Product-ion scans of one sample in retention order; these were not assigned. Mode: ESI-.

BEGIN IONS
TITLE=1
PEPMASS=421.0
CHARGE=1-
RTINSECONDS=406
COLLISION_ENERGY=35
190.9 999
192.0 38
316.9 41
402.8 97
END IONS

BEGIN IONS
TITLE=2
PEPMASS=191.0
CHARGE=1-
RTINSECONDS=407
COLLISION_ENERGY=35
111.0 999
111.9 54
172.9 246
END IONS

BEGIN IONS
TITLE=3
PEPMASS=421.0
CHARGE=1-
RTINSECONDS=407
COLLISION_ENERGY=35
173.0 22
191.0 999
192.1 36
316.8 43
402.9 94
END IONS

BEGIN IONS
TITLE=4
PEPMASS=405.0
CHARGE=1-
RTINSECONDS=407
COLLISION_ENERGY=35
190.9 999
191.9 64
386.8 123
END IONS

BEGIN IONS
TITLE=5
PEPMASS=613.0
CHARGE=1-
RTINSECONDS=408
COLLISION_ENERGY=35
420.9 999
422.0 53
END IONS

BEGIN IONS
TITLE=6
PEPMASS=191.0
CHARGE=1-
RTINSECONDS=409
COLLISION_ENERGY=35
110.9 999
112.0 56
128.9 26
172.9 271
END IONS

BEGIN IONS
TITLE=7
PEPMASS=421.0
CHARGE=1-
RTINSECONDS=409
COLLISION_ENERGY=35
172.9 21
190.9 999
192.0 21
317.0 37
402.8 95
END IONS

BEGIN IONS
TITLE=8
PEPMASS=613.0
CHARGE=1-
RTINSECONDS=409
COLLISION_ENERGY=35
420.9 999
422.0 70
END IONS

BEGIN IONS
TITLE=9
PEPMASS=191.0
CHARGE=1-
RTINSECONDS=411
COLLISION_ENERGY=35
110.9 999
111.9 53
128.9 25
173.0 259
END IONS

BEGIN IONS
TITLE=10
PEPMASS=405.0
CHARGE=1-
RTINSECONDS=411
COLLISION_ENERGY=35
173.0 25
190.9 999
191.9 50
386.9 128
END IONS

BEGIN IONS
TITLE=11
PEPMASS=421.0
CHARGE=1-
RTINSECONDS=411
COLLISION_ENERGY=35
172.9 29
191.0 999
192.0 42
316.8 44
403.0 89
END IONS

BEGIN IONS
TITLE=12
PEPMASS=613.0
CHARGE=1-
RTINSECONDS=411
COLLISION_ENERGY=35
420.8 999
421.9 53
END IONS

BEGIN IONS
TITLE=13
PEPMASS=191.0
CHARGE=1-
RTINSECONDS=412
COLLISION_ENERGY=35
110.9 999
112.0 52
129.0 21
173.0 307
173.8 22
END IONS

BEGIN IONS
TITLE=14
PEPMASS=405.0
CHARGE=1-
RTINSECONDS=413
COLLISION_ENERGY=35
172.9 25
190.9 999
192.0 57
387.0 113
END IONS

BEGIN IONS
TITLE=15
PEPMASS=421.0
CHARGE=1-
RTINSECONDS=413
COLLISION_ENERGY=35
173.0 24
190.9 999
192.0 41
316.8 41
402.8 84
END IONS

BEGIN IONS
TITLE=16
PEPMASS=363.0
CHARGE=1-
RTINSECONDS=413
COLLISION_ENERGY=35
111.0 32
190.9 999
191.9 27
259.0 78
344.9 51
END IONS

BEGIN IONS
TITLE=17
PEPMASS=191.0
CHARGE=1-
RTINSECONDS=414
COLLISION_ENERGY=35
110.9 999
111.9 55
172.9 267
END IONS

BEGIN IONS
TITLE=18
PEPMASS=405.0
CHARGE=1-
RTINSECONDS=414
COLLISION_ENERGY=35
172.9 28
191.0 999
192.0 66
386.8 128
END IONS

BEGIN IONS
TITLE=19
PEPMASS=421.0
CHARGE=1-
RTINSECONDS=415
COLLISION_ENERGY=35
173.0 22
190.9 999
191.9 27
316.8 55
402.9 109
END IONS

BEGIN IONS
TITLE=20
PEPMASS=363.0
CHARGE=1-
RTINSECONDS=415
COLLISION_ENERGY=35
111.0 24
190.9 999
192.0 25
258.9 95
344.9 56
END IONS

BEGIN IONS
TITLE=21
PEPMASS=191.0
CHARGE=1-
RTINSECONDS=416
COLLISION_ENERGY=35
110.9 999
112.0 47
128.9 24
173.0 274
END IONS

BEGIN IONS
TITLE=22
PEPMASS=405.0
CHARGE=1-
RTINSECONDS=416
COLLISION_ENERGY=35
190.9 999
191.9 54
386.9 143
END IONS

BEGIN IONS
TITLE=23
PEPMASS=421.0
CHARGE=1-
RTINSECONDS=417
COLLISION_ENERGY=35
190.9 999
192.0 37
316.8 57
402.8 113
403.9 23
END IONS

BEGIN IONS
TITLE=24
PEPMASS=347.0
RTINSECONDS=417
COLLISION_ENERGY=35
111.0 47
133.0 29
190.9 999
192.0 58
207.1 21
329.0 93
END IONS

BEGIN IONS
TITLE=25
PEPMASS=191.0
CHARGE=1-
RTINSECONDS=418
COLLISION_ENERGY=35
110.9 999
111.9 54
128.9 31
172.9 261
END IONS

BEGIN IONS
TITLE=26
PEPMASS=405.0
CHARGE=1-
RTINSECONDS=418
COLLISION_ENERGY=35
173.0 21
191.0 999
192.0 73
386.9 129
END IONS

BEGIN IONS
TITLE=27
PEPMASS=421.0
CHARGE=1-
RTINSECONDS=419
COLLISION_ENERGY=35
172.9 21
190.9 999
191.9 35
316.8 43
402.8 105
END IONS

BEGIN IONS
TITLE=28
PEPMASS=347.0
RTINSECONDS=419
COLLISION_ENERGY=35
111.0 48
133.0 38
172.8 21
191.0 999
192.0 61
207.0 28
302.0 29
304.1 24
328.8 103
END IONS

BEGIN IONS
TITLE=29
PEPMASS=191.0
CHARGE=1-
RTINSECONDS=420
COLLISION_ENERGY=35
110.9 999
111.9 55
129.0 27
172.9 280
END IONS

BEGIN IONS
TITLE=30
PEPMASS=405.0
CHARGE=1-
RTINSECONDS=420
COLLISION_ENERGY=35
191.0 999
192.0 78
387.0 115
END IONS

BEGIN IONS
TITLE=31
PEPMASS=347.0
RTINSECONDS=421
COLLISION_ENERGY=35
111.0 53
132.9 32
191.0 999
192.0 67
207.1 46
301.9 34
304.0 36
329.0 107
END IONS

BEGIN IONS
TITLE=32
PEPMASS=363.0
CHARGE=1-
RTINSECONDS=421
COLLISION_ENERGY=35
111.0 39
191.0 999
191.9 36
258.9 97
344.9 53
END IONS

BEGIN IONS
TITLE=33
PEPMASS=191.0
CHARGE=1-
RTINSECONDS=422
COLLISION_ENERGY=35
110.9 999
111.9 46
128.9 20
172.9 285
END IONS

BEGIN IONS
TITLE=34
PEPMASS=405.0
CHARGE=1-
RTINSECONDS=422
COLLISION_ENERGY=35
190.9 999
192.0 63
359.9 26
386.9 126
END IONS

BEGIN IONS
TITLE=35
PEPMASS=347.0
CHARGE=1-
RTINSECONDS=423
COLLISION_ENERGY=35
110.9 55
133.1 32
190.9 999
192.0 77
207.0 55
301.8 53
304.0 51
328.9 127
END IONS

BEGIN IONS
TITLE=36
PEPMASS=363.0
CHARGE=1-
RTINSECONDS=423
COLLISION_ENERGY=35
110.9 26
190.9 999
192.0 40
259.0 91
345.0 51
END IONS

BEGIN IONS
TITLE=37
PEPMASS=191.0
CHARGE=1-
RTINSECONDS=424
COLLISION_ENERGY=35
110.9 999
111.9 54
128.9 26
172.8 284
END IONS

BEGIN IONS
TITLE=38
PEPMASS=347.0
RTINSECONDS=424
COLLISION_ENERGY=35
111.0 56
133.0 36
191.0 999
192.0 54
207.0 39
301.9 43
304.1 49
328.9 116
END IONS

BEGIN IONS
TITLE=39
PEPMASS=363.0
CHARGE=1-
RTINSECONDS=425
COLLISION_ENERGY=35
111.0 37
191.0 999
192.1 52
258.9 110
344.9 71
END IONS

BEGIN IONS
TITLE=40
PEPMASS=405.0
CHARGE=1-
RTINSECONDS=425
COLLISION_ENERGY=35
191.0 999
192.0 67
386.9 133
388.0 25
END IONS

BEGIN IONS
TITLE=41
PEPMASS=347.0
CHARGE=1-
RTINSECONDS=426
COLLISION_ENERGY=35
111.0 48
133.0 43
191.0 999
192.0 77
207.0 68
301.8 53
304.0 57
329.0 115
END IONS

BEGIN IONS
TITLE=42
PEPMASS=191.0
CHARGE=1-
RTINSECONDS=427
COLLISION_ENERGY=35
110.9 999
112.0 59
128.9 22
172.8 272
END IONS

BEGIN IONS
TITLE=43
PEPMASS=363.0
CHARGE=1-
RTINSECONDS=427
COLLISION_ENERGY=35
111.0 28
190.9 999
192.0 51
258.9 91
344.9 67
END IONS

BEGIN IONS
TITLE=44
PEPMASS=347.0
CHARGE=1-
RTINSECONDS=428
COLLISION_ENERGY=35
110.9 49
133.0 52
173.0 22
190.9 999
191.9 73
207.0 46
301.9 48
304.1 49
328.9 105
END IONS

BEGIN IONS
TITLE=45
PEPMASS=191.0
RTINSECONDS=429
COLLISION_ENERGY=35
110.9 999
111.9 59
129.0 24
132.9 22
172.8 281
173.9 20
END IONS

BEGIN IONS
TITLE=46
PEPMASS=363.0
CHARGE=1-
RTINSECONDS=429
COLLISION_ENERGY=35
111.0 26
191.0 999
191.9 48
259.0 122
344.9 61
END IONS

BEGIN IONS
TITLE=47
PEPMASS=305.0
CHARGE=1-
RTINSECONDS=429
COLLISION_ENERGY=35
115.0 76
132.9 999
134.0 43
207.0 56
220.8 55
244.9 288
286.9 24
END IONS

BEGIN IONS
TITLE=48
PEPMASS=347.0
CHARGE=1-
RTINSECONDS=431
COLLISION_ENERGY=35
110.9 53
132.9 53
190.9 999
192.0 57
207.0 86
301.8 61
304.0 94
329.0 105
END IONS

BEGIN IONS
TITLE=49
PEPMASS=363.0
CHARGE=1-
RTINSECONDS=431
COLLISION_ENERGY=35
110.9 33
190.9 999
192.0 55
258.9 99
327.0 21
344.9 64
END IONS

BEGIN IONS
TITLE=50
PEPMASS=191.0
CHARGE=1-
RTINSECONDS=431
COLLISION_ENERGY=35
110.9 999
111.9 56
129.0 30
172.9 330
END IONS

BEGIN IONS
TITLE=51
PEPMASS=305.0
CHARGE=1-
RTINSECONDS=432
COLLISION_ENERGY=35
114.9 64
132.9 999
134.0 42
207.0 58
221.0 50
244.9 305
287.0 27
END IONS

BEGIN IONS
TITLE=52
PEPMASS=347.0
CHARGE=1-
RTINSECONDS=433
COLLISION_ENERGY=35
111.0 50
133.0 51
191.0 999
192.0 61
207.0 87
301.9 61
302.9 21
303.9 94
328.9 115
END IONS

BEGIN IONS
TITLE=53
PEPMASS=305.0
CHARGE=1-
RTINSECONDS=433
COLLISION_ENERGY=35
114.9 68
132.9 999
134.0 25
206.9 63
220.9 52
244.8 295
246.0 25
286.8 26
END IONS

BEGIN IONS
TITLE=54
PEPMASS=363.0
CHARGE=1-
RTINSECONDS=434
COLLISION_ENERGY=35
110.9 22
190.9 999
191.9 51
258.9 112
344.9 72
END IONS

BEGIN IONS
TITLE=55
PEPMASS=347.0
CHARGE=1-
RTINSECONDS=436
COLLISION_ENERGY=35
111.0 60
133.0 52
191.0 999
192.0 71
207.1 98
301.9 58
304.1 103
311.0 24
328.9 117
END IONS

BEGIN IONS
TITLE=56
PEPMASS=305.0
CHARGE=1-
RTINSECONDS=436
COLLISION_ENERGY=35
115.0 79
132.9 999
133.9 36
207.0 81
220.9 63
244.9 292
246.0 24
286.8 27
END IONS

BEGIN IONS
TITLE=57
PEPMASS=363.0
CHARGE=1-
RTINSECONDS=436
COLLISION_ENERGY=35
111.0 25
190.9 999
192.0 55
258.9 109
326.9 34
344.8 81
END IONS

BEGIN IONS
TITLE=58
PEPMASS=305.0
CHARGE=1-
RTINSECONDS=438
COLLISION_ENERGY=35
115.0 55
132.9 999
134.0 41
207.1 61
220.8 62
244.9 330
246.0 21
END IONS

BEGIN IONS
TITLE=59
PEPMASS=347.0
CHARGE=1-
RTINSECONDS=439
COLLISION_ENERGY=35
110.9 53
132.9 46
191.0 999
192.1 59
207.1 131
301.9 62
304.0 138
310.9 22
329.0 105
END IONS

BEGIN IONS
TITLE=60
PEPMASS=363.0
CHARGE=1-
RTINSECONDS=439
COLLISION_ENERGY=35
110.9 27
190.9 999
192.0 65
259.0 126
327.0 44
345.0 77
END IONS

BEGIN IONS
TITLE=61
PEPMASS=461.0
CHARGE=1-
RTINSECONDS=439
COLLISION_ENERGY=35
288.9 999
326.8 679
327.9 38
362.9 51
END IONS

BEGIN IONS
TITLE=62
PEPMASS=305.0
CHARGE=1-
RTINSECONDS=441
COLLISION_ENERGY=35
114.9 73
132.9 999
134.0 39
207.0 62
220.8 64
245.0 337
246.0 22
286.8 22
END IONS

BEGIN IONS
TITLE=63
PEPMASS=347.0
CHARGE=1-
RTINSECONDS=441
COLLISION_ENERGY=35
111.0 50
132.9 50
191.0 999
192.1 66
207.0 157
289.0 36
302.0 51
304.0 154
310.9 25
328.9 103
END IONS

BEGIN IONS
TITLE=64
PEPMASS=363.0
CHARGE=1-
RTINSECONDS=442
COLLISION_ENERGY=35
110.9 30
191.0 999
192.0 44
258.9 107
317.9 24
327.1 37
344.9 66
END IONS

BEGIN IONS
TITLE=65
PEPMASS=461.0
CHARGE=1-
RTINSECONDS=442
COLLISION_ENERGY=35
289.0 999
326.9 638
362.9 40
END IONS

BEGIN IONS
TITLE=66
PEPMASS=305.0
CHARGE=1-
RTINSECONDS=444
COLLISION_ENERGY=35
115.0 60
132.9 999
134.0 37
207.0 59
221.0 42
244.9 309
245.9 21
286.8 23
END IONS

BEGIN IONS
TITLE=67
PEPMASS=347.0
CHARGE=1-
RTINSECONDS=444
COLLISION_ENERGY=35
111.0 55
133.0 40
190.9 999
191.9 62
207.0 200
289.0 31
301.9 52
304.1 193
310.9 58
328.9 100
END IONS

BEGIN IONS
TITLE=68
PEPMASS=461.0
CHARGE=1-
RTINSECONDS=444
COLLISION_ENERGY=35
289.0 999
327.0 576
328.0 31
362.9 38
END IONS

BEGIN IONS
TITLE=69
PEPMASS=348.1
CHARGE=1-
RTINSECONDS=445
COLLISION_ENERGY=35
191.0 999
191.9 64
206.9 550
288.9 124
304.0 519
305.1 48
306.8 88
310.9 39
328.9 89
331.0 63
END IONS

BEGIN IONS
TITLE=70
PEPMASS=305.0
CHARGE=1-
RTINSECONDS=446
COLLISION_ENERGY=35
114.9 74
132.9 999
133.9 42
207.0 48
221.0 41
244.9 331
286.8 21
END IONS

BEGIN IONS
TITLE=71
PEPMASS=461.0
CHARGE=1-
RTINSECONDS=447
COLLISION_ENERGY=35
289.0 999
326.8 562
327.9 24
362.9 33
END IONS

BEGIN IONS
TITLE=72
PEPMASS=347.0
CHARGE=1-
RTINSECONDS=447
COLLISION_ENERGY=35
111.1 48
133.0 61
191.1 999
192.0 56
206.9 277
288.9 57
302.0 51
304.1 257
310.9 40
328.9 132
END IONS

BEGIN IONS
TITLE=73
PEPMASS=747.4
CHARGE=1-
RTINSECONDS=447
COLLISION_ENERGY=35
445.0 85
526.9 117
566.0 77
611.7 468
612.7 999
613.8 78
656.0 75
661.2 215
664.7 85
709.7 71
END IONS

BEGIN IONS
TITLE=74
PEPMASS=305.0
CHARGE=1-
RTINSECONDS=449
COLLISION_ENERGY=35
115.0 69
132.9 999
134.0 44
207.1 55
220.9 52
244.9 359
246.0 24
286.8 28
END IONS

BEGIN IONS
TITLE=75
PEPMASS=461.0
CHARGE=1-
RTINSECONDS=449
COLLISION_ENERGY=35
289.1 999
326.9 586
328.0 29
END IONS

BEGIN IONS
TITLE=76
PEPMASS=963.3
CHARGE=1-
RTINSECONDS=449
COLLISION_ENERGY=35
506.9 165
599.4 193
625.7 111
668.2 972
669.1 124
710.0 999
711.1 176
728.1 186
827.2 213
828.6 228
END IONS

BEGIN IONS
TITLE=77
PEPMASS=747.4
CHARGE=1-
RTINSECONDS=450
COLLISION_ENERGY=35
403.9 119
525.9 156
532.4 94
611.8 819
612.7 999
613.7 132
661.5 120
699.2 97
703.8 96
728.5 94
END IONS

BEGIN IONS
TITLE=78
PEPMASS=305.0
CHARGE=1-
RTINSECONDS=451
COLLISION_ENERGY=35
115.0 84
132.9 999
134.0 50
207.0 58
220.8 51
244.9 415
245.9 38
286.8 29
END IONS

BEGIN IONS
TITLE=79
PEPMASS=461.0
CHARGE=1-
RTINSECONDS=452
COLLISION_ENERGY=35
289.0 999
326.9 604
328.0 30
END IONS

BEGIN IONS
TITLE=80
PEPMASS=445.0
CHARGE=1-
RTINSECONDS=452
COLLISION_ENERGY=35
288.9 182
310.9 999
311.9 66
347.0 28
348.0 33
END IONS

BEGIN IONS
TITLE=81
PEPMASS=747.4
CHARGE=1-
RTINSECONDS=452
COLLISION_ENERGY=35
525.9 150
527.8 236
554.8 118
610.8 125
611.7 352
612.8 999
613.7 238
649.8 175
699.4 133
700.5 185
END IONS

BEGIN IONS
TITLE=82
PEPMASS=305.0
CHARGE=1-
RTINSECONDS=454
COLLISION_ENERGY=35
114.9 77
132.9 999
133.9 45
207.0 40
221.0 36
245.0 393
246.0 30
286.9 25
END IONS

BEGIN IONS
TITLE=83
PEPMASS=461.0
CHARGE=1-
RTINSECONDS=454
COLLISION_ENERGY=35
288.9 999
326.9 661
328.0 27
END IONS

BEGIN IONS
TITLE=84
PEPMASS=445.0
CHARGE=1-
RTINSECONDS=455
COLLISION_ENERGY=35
288.9 227
310.9 999
312.0 61
348.1 35
END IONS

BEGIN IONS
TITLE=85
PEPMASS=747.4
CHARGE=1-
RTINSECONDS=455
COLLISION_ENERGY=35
526.2 221
568.7 194
574.8 128
591.3 90
611.7 660
612.6 999
613.8 215
650.4 100
660.3 161
665.0 117
END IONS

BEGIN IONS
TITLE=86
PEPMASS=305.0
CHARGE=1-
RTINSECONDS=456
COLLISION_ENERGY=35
114.9 90
132.9 999
134.1 41
207.0 50
220.8 38
244.8 402
245.8 36
286.7 20
END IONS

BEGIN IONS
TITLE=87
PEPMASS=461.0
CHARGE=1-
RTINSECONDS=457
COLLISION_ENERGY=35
288.9 999
327.0 659
END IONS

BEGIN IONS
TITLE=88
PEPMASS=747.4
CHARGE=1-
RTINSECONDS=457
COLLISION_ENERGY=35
365.2 131
396.8 135
425.0 171
526.8 140
575.4 119
610.8 277
611.7 579
612.7 999
613.8 162
699.5 189
END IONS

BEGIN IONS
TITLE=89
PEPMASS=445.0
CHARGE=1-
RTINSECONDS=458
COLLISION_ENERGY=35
289.0 190
310.9 999
312.0 66
347.2 22
END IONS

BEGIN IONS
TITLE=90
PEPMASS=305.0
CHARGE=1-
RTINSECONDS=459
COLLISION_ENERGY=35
114.9 83
132.9 999
133.9 39
207.0 49
221.0 30
244.9 420
246.0 25
286.9 36
END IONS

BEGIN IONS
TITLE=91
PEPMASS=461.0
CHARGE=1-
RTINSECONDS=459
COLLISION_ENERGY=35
289.0 999
326.9 598
327.9 31
END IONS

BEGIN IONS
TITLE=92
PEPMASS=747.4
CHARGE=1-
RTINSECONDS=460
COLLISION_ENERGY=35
396.9 84
525.6 158
529.0 125
591.2 86
611.6 345
612.7 999
613.5 95
661.6 87
685.3 286
699.8 76
END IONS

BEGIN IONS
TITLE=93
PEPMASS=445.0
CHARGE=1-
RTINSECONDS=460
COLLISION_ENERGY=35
288.9 215
310.9 999
312.0 70
326.8 22
347.9 24
END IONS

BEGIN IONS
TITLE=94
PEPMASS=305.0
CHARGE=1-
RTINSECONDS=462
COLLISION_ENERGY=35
115.0 76
132.9 999
134.0 38
207.0 54
221.0 30
244.9 419
245.9 34
286.8 29
END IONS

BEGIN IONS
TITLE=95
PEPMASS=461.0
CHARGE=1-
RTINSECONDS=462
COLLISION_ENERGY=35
288.9 999
326.8 588
END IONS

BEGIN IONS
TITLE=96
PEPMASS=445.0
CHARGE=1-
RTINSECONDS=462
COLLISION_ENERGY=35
289.0 191
310.9 999
311.9 73
327.0 32
347.8 22
END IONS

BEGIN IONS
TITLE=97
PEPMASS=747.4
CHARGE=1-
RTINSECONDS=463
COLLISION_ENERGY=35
373.2 153
396.8 188
472.9 96
478.9 85
526.0 157
611.7 563
612.8 999
662.3 86
700.5 105
727.8 188
END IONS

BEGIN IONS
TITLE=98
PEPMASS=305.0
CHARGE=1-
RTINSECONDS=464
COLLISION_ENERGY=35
114.9 78
132.9 999
134.0 41
206.9 45
220.9 33
244.9 389
245.9 29
286.8 23
END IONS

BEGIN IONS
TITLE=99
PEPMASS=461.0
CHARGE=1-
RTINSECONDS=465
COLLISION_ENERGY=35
289.0 999
326.9 623
327.9 28
END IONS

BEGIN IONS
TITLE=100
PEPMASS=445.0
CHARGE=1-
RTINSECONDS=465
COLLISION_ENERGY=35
288.9 215
310.9 999
311.9 80
327.0 46
END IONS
